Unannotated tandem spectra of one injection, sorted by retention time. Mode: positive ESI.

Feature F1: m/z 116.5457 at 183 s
114.043 10000
87.030 7241
115.007 2988
87.542 1092

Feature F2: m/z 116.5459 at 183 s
114.046 10000
84.970 4697
105.040 2803

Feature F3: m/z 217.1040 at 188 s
217.106 10000
209.072 716
205.089 585
206.098 503
87.044 401
158.070 343
157.083 334

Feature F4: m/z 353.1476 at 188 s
237.064 10000
307.138 4692
219.054 4177
191.059 1892
209.076 1203
173.050 955
311.947 946
102.095 937
234.940 872
189.059 854
189.038 845
290.913 790
258.152 762
240.965 652

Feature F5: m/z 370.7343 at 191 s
133.086 10000
89.060 5459
221.135 5024
283.177 3020
95.084 2793
191.102 2742
177.115 2715
87.042 2539
176.083 2462
239.095 2411
313.105 2284
360.698 2234
187.070 2107
317.007 2056

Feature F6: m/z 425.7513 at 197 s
133.086 10000
177.111 5820
89.060 4521
221.137 2283
199.124 1450
155.100 1174
417.239 984
265.162 852
283.174 668
188.106 636
102.066 629
166.087 594
417.735 586
243.153 560

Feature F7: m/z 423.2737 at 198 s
177.112 10000
133.087 7778
305.051 6064
193.053 5903
417.233 4602
209.123 3713
421.298 3682
196.085 3650
89.062 3586
309.051 3555
232.128 3491
283.176 3491
221.140 3237
109.032 3110

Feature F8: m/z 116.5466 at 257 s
85.304 10000

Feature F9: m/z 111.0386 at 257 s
97.032 10000
88.023 7144
99.012 5386
79.015 4897
96.007 4204
87.004 3550
91.027 3550
100.086 2490
90.911 816

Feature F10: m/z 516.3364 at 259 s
133.087 10000
103.075 9785
89.059 9272
177.113 7979
507.500 4817
498.483 4504
235.156 2766
147.106 2749
94.999 2351
161.121 2301
283.181 2285
95.008 2218
359.876 2169
273.163 2086

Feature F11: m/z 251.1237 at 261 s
251.125 10000
234.953 3997
198.930 766
235.098 687
180.927 671
215.141 600
232.926 561
227.022 150
246.965 134

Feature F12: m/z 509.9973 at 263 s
507.511 10000
498.490 7993
103.071 6475
500.498 3430
412.046 3333
149.133 3171
454.946 3108
199.119 3074
229.946 3074
161.114 2979
290.927 2847
465.869 2815
390.862 2783
323.936 2654

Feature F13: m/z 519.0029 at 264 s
507.500 10000
498.496 6230
89.057 3340
133.092 2788
147.099 2581
500.131 2117
196.090 1979
157.085 1927
480.679 1825
404.490 1807
451.487 1807
501.921 1738
253.151 1721
265.091 1721

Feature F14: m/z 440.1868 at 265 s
440.187 10000
431.180 2338
431.680 1541
186.990 1392
232.998 1183
367.021 1182
293.016 852
251.008 850
349.006 850
214.984 694
275.013 656
306.996 656
205.001 555
311.027 536

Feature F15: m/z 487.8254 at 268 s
103.076 10000
147.102 6440
117.093 4829
89.062 4075
118.093 2301
175.092 2107
134.089 2086
291.123 2010
133.085 1892
233.075 1892
161.114 1849
177.111 1753
209.121 1602
101.060 1570

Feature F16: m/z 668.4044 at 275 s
668.400 10000
147.101 2054
665.916 1965
666.421 1495
133.089 1428
666.395 1188
161.118 1105
103.078 1082
177.112 967
89.059 757
117.089 680
180.106 514
367.232 476
191.124 443

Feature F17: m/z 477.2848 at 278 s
477.282 10000
103.077 2920
117.091 1827
474.279 1311
147.100 1243
475.299 645
161.115 566
253.150 566
474.768 552
474.809 548
275.189 541
194.120 495
203.099 484
187.110 481

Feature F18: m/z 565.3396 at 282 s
565.338 10000
103.076 1708
563.377 1240
147.101 1047
117.093 706
133.086 704
562.330 652
221.137 540
562.861 491
562.825 429
161.117 330
87.080 281
380.144 266
177.109 262

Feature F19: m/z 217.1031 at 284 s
217.104 10000
157.080 748
192.984 729
180.953 662
141.023 397

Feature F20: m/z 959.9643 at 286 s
959.963 10000
957.977 3936
802.845 2522
638.340 2500
571.269 2152
606.728 2021
706.988 1957
817.048 1848
616.228 1761
769.437 1652
223.070 1543
420.259 1543
677.180 1478
673.712 1414

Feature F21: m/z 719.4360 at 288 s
719.428 10000
716.935 6963
717.413 4543
211.114 4019
566.788 3921
177.113 3757
605.776 3660
317.846 3594
716.791 3562
716.421 3496
191.130 3398
558.279 3398
276.891 3269
538.358 3235

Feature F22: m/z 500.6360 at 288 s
133.088 10000
103.075 7319
147.105 5762
177.112 4504
445.274 4272
348.333 4072
221.156 4041
345.174 3940
460.027 3940
312.223 3743
181.086 3477
484.505 3477
370.048 3279
363.206 3179

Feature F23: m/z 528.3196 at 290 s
528.318 10000
103.075 1530
147.101 1261
525.806 705
117.091 687
507.495 672
161.115 584
191.126 429
525.836 429
526.356 374
205.150 354
133.086 332
177.117 286
520.287 283

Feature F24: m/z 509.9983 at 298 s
507.500 10000
117.089 4841
498.992 4587
433.842 4146
498.494 4050
181.081 4019
238.132 3923
476.843 3735
507.991 3672
360.988 3608
484.286 3608
498.816 3608
508.321 3291
272.165 3228

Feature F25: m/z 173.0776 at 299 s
173.081 10000
90.904 2590
167.954 2079

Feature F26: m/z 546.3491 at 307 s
103.076 10000
177.111 9531
117.091 9434
191.126 4404
249.166 4304
161.113 4128
221.144 3875
131.107 3640
147.100 3328
301.153 3152
283.176 2661
519.314 2583
381.090 2485
209.129 2446

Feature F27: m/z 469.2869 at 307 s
469.289 10000
117.092 1937
177.110 783
187.119 656
466.287 646
346.873 615
171.085 600
87.043 585
466.772 564
467.280 534
131.106 529
133.086 514
148.106 514
129.095 498

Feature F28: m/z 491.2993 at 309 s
491.301 10000
117.090 2157
133.085 2157
103.074 1898
398.274 1381
418.425 1230
122.089 1219
238.144 1219
87.078 1176
212.134 1154
105.081 1078
457.869 1078
226.796 1068
119.099 1057

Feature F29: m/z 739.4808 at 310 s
739.482 10000
736.544 522
724.988 496
177.123 364
560.654 332
736.441 318
260.851 312
89.059 297
437.225 280
423.847 277
353.206 274
147.109 271
103.079 265
169.085 265

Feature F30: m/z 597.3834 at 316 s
103.076 10000
117.091 8135
147.100 5254
133.085 2610
131.106 2296
161.118 2023
177.108 2012
89.059 1431
175.136 1349
191.125 1157
216.135 1017
267.191 983
595.836 983
593.351 965

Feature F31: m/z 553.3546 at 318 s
117.091 10000
103.075 4189
133.085 3296
147.104 3191
205.143 3013
161.119 2937
177.113 2439
191.123 2015
551.817 1686
89.061 1658
550.352 1544
542.872 1469
146.104 1290
131.109 1281

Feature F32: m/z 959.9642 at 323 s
959.968 10000
640.981 6016
704.402 5000
945.569 4514
957.586 4380
768.772 4248
957.997 4026
412.821 3894
757.946 3762
706.689 3716
279.002 3230
433.209 3142
778.455 3098
290.161 3008

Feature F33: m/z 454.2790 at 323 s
454.284 10000
103.076 4771
451.767 1708
197.158 1555
170.123 1331
194.118 1295
199.117 1295
131.112 1213
372.880 1154
387.848 1154
323.836 1143
323.176 1131
377.878 1107
177.101 1036

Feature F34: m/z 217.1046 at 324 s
217.103 10000
105.032 1698
157.082 1677
197.008 1315
215.022 978
192.983 951
160.990 938
195.051 667
179.010 601
175.953 502
189.005 489
209.066 469
80.953 443
158.088 443

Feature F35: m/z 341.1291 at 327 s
190.955 10000
339.275 4004
180.040 3300
247.925 3172
325.251 2819
319.045 2595
172.941 2532
154.928 2372
137.919 2339
187.121 2339
208.967 2307
251.228 2307
330.706 2276
323.113 2179

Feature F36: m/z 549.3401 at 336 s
549.341 10000
525.320 2084
177.107 1674
117.091 1586
274.185 1519
231.134 1497
545.969 1453
111.075 1431
246.141 1364
267.151 1219
457.338 1198
535.567 1175
449.338 1108
131.112 1086

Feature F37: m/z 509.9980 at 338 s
507.499 10000
498.493 5747
117.089 4614
191.126 3159
500.008 3076
148.105 2144
509.992 2128
289.173 2112
133.089 1964
429.202 1915
480.350 1865
453.782 1801
481.345 1637
131.110 1588

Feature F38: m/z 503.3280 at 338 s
147.099 10000
133.086 7506
177.110 5289
117.093 4847
103.075 4654
177.140 4461
89.059 3407
238.202 3379
147.157 3241
179.049 3186
335.184 2715
221.136 2687
407.884 2687
118.093 2659

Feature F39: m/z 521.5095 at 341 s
184.071 10000
507.495 5084
498.502 3928
499.002 3907
507.604 2710
303.827 2248
243.147 2206
309.690 2164
485.015 2164
133.089 2101
177.116 2080
290.196 1827
451.497 1827
489.054 1827

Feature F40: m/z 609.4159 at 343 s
103.076 10000
117.090 9619
147.098 4419
293.194 4114
175.134 3943
131.104 2952
492.327 2725
191.127 2610
235.155 2610
102.068 2324
177.107 2324
133.086 2305
291.173 2209
554.079 2095

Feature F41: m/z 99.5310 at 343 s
88.023 10000
79.017 2118
79.002 1970
91.040 1048

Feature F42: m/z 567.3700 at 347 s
103.076 10000
117.087 6304
133.087 3579
548.024 3579
161.117 3364
565.374 3293
565.324 3247
194.117 2820
211.088 2512
544.671 2417
267.175 2394
177.112 2346
401.895 2322
458.721 2299

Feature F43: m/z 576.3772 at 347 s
103.076 10000
117.095 5601
89.064 4817
95.085 4651
147.104 4258
131.107 3865
313.269 3726
394.881 3501
172.116 3418
493.221 3220
317.029 3137
574.693 3137
533.299 3110
557.786 3081

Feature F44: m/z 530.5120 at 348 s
117.091 10000
191.127 9458
131.105 8452
528.307 7734
133.085 7085
527.982 7085
507.492 6401
395.485 6045
528.352 5898
103.074 5322
507.991 4893
219.127 4028
388.753 3958
512.319 3813

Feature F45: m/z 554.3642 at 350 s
117.089 10000
103.075 8525
191.125 7588
175.136 5825
551.652 5322
494.099 5254
161.118 5034
195.112 4460
323.202 4280
147.101 4065
230.145 3958
439.977 3958
453.983 3777
232.142 3596

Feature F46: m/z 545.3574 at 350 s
117.091 10000
542.983 9014
513.449 6152
358.373 5913
360.873 5869
273.901 5542
89.063 5493
321.137 5493
543.299 4695
242.146 4602
161.135 4460
460.782 4365
538.008 4365
189.034 4319

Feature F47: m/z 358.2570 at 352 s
148.059 10000
130.051 8491
296.293 5615
281.889 3289
102.055 3042
201.206 2932
84.042 2849
296.940 2822
223.125 2766
291.927 2356
323.242 2329
328.238 2329
290.008 2000
353.130 1946

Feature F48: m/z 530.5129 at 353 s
133.087 10000
147.103 8703
507.494 8703
498.485 6784
395.840 6737
175.130 6215
519.361 5751
453.270 5543
148.101 5335
166.087 5285
158.092 5129
332.851 5076
479.257 5026
339.977 4921

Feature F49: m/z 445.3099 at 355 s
445.312 10000
392.823 1042
309.685 830
260.945 684
272.049 678
151.113 581
121.086 569
266.854 551
255.081 539
313.328 533
240.235 485
302.209 472
363.064 466
293.869 460

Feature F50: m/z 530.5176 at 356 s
507.492 10000
177.112 8743
439.276 6923
499.477 6101
160.114 5714
516.501 5586
203.117 5194
498.492 5151
390.380 5109
354.207 4849
527.299 4719
149.105 4501
133.094 4329
340.716 4329

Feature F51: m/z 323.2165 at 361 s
323.215 10000
212.902 3511
313.100 3345
289.912 3311
309.107 3176
321.225 3010
275.146 2676
301.895 2576
290.154 2507
277.088 2374
289.690 2307
183.015 2241
307.120 2140
286.872 1271

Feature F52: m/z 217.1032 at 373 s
217.104 10000
215.101 1093
155.959 616
186.106 209

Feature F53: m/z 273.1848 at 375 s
255.176 10000
224.890 3750
257.250 3389
121.105 3191
261.914 2664
240.143 2632
255.258 2434
177.019 2401
232.147 2401
233.065 2302
210.849 1875
271.119 1743
271.300 1415
257.142 1382

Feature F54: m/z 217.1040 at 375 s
217.101 10000
157.079 1309
82.945 845
121.102 807
201.176 668
185.041 622
160.125 594

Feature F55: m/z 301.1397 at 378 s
301.137 10000
285.299 1935
225.066 1891
246.157 1891
275.153 1761
261.136 1392
285.281 1239
283.152 1087
166.816 435

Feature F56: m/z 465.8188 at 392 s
133.084 10000
377.854 7780
233.213 6435
240.162 6201
175.095 5789
195.086 5732
163.083 5675
189.098 5617
391.191 5560
89.057 5383
457.808 5206
104.079 5148
309.182 5091
334.222 4856

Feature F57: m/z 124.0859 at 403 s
124.088 10000
88.950 2815

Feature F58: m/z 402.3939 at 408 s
402.393 10000
340.355 1672
400.314 1338
341.359 685
311.293 602
171.086 534
317.205 466
400.400 418
150.116 386
359.240 382
354.881 367
311.183 331
387.236 323
400.376 323

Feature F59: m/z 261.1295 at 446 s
191.998 10000
161.142 9899
140.069 6697
229.896 6697
238.918 5697
186.104 5298
232.879 4200
170.803 1799

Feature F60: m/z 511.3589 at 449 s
511.361 10000
507.499 1083
311.287 927
494.357 758
338.869 710
302.956 677
177.105 663
248.915 636
373.902 595
409.912 589
271.158 555
415.255 548
499.494 521
268.111 508

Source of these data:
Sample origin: Homo sapiens
Mass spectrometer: maXis
Clinical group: healthy
Method: C18 reverse phase, ESI positive, maXis
Extract: ethanol-water 1:1
Material: facial skin swab
Title: Shiseido skin samples
Tags: skin, beauty products
